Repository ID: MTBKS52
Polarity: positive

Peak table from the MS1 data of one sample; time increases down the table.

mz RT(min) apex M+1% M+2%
259.954 1.43 8.9e0 - -
102.058 1.43 6.1e0 - -
130.969 1.45 2.4e1 - -
123.062 1.45 1.3e1 - -
161.092 1.45 6.1e0 - -
261.049 1.46 5.1e1 - -
320.136 1.47 2.4e1 - -
143.035 1.49 5.5e1 - -
222.053 1.49 5.4e1 - -
125.026 1.49 5.1e1 - -
420.977 1.49 2.5e1 - -
148.059 1.49 1.9e1 - -
147.074 1.49 9.1e0 - -
449.945 1.50 5.6e1 - -
189.122 1.50 2.8e1 - -
643.126 1.50 2.5e1 - -
304.141 1.50 6.1e0 - -
134.047 1.50 5.1e0 - -
322.576 1.51 2.8e1 - -
293.565 1.51 2.3e1 - -
452.960 1.51 1.8e1 - -
116.074 1.51 8.4e0 - -
446.869 1.51 5.1e0 - -
147.029 1.51 4.5e1 - -
391.960 1.51 3.7e1 - -
216.019 1.51 2.1e1 - -
187.106 1.51 2.0e1 - -
392.969 1.51 1.5e1 - -
338.578 1.51 1.4e1 - -
102.098 1.51 8.1e0 - -
140.003 1.52 2.1e1 - -
780.868 1.52 5.1e0 - -
230.983 1.53 5.3e1 - -
348.050 1.53 4.1e1 - -
201.951 1.53 3.5e1 - -
287.966 1.53 3.3e1 - -
335.935 1.53 2.9e1 - -
248.027 1.53 2.1e1 - -
106.054 1.53 8.1e0 - -
306.057 1.53 5.1e0 - -
332.126 1.54 1.0e1 - -
229.149 1.55 4.2e1 - -
263.951 1.55 3.5e1 - -
173.957 1.55 8.1e0 - -
291.941 1.57 1.2e1 - -
256.120 1.58 2.7e1 - -
147.071 1.58 1.2e1 - -
131.049 1.58 1.0e1 - -
117.936 1.59 9.5e0 - -
128.953 1.60 3.5e1 - -
113.968 1.60 3.0e1 - -
107.955 1.60 6.1e0 - -
118.942 1.60 6.1e0 - -
158.963 1.61 4.2e1 - -
120.066 1.61 7.1e0 - -
343.900 1.62 5.6e0 - -
102.095 1.64 7.9e0 - -
130.971 1.65 3.5e1 - -
256.956 1.65 2.2e1 - -
211.958 1.66 2.4e1 - -
365.082 1.66 1.3e1 - -
393.967 1.66 6.1e0 - -
228.963 1.67 4.8e1 - -
127.035 1.68 8.1e0 - -
157.010 1.71 1.0e1 - -
129.024 1.72 1.3e1 - -
102.099 1.73 7.1e0 - -
157.999 1.73 5.1e0 - -
115.040 1.75 6.3e0 - -
140.999 1.75 5.1e0 - -
117.938 1.76 1.7e1 - -
365.086 1.76 1.4e1 - -
115.969 1.76 5.1e0 - -
130.051 1.77 4.3e1 - -
158.961 1.78 5.1e1 - -
118.947 1.79 6.1e0 - -
141.961 1.81 5.5e1 - -
157.015 1.81 9.1e0 - -
107.956 1.81 8.1e0 - -
159.961 1.81 7.1e0 - -
212.049 1.82 1.6e1 - -
314.059 1.82 8.1e0 - -
390.995 1.82 5.1e0 - -
190.067 1.83 2.7e1 - -
172.062 1.83 1.8e1 - -
568.096 1.83 1.4e1 - -
385.066 1.84 3.4e1 - -
696.031 1.84 2.6e1 - -
538.085 1.84 2.5e1 - -
313.058 1.84 5.1e0 - -
696.008 1.84 2.4e1 - -
338.079 1.84 1.4e1 - -
106.052 1.84 1.0e1 - -
102.099 1.84 7.1e0 - -
169.013 1.85 1.1e1 - -
229.146 1.87 4.2e1 - -
128.952 1.88 2.7e1 - -
229.151 1.89 4.7e1 - -
139.022 1.89 1.4e1 - -
355.055 1.89 4.2e1 - -
